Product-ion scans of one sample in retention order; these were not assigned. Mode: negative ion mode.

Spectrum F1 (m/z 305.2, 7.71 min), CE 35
mz 154.2 abund 29
mz 156.1 abund 23
mz 180.3 abund 34
mz 182.3 abund 22
mz 196.3 abund 18
mz 198.3 abund 75
mz 200.3 abund 24
mz 216.4 abund 63
mz 220.4 abund 67
mz 224.6 abund 25
mz 240.6 abund 23
mz 244.3 abund 100
mz 264.3 abund 73
mz 284.4 abund 57

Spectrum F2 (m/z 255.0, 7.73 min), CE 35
mz 186.1 abund 37
mz 214.3 abund 100
mz 216.3 abund 11

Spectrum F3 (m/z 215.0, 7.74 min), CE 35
mz 154.2 abund 38
mz 155.5 abund 32
mz 156.5 abund 100
mz 187.1 abund 11
mz 194.5 abund 24

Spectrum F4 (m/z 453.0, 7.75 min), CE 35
mz 304.4 abund 25
mz 308.4 abund 45
mz 328.4 abund 96
mz 330.5 abund 25
mz 332.4 abund 46
mz 344.3 abund 45
mz 348.5 abund 45
mz 352.4 abund 57
mz 372.4 abund 68
mz 384.6 abund 81
mz 392.4 abund 88
mz 406.7 abund 68
mz 412.3 abund 90
mz 432.4 abund 100

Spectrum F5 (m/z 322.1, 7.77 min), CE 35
mz 147.3 abund 100
mz 199.3 abund 16
mz 211.3 abund 27
mz 213.3 abund 25
mz 223.6 abund 27
mz 235.4 abund 16
mz 237.4 abund 21
mz 241.5 abund 16
mz 253.4 abund 17
mz 261.2 abund 49
mz 275.5 abund 14
mz 281.3 abund 88
mz 301.5 abund 99
mz 303.3 abund 25

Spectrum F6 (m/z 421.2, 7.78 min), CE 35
mz 180.4 abund 20
mz 254.8 abund 20
mz 280.3 abund 17
mz 296.4 abund 21
mz 314.3 abund 24
mz 316.5 abund 46
mz 320.3 abund 36
mz 332.6 abund 22
mz 336.5 abund 21
mz 340.5 abund 60
mz 356.4 abund 18
mz 360.4 abund 74
mz 380.4 abund 71
mz 400.5 abund 100

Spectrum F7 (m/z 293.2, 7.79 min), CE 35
mz 135.4 abund 13
mz 180.4 abund 14
mz 188.9 abund 11
mz 191.7 abund 25
mz 192.5 abund 100
mz 208.3 abund 15
mz 220.5 abund 41
mz 228.4 abund 9
mz 232.5 abund 14
mz 235.6 abund 68
mz 248.5 abund 34
mz 252.3 abund 11
mz 272.3 abund 28
mz 274.3 abund 17

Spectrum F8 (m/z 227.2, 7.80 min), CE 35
mz 114.4 abund 16
mz 120.5 abund 28
mz 140.4 abund 8
mz 142.3 abund 68
mz 156.4 abund 8
mz 162.4 abund 100
mz 163.3 abund 13
mz 166.3 abund 10
mz 178.9 abund 10
mz 182.4 abund 29
mz 183.4 abund 44
mz 186.4 abund 69
mz 206.4 abund 38
mz 207.2 abund 29

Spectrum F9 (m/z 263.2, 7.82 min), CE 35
mz 154.4 abund 9
mz 156.3 abund 36
mz 162.5 abund 15
mz 178.4 abund 9
mz 182.2 abund 11
mz 194.3 abund 17
mz 196.4 abund 9
mz 202.4 abund 35
mz 204.6 abund 9
mz 214.4 abund 19
mz 218.4 abund 16
mz 222.4 abund 32
mz 234.3 abund 10
mz 242.3 abund 100

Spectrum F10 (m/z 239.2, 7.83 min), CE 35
mz 124.4 abund 9
mz 130.3 abund 19
mz 154.3 abund 100
mz 170.4 abund 31
mz 172.2 abund 9
mz 178.3 abund 32
mz 181.4 abund 20
mz 190.2 abund 21
mz 194.6 abund 82
mz 196.4 abund 10
mz 198.4 abund 54
mz 218.5 abund 33
mz 222.5 abund 10
mz 239.3 abund 10

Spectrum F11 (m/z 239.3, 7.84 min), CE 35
mz 128.1 abund 15
mz 130.3 abund 17
mz 136.8 abund 19
mz 154.2 abund 100
mz 170.5 abund 25
mz 174.4 abund 39
mz 178.3 abund 33
mz 190.4 abund 34
mz 194.6 abund 88
mz 196.1 abund 68
mz 198.2 abund 40
mz 199.0 abund 14
mz 218.3 abund 42
mz 222.5 abund 42

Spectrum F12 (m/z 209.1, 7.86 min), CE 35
mz 116.4 abund 9
mz 120.4 abund 26
mz 124.3 abund 43
mz 140.3 abund 18
mz 142.2 abund 18
mz 144.3 abund 100
mz 148.2 abund 13
mz 148.9 abund 9
mz 164.4 abund 55
mz 168.5 abund 14
mz 172.5 abund 53
mz 180.2 abund 21
mz 180.8 abund 15
mz 188.3 abund 55

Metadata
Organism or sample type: Mus musculus
MS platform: ABI Sciex 5500 QTrap
Sample: genotype: wild type; method: EMS with IDA, negative mode, C18; time: embryonic day 18.5; material: embryonic eye lens; chromatography: Reversed phase; Thermo Accucore C18 (100 x 4.6mm, 2um); sample source: Eye lens tissue
Project: Deficiency in glutathione peroxidase 4 (GPX4) results in abnormal lens development and newborn cataract
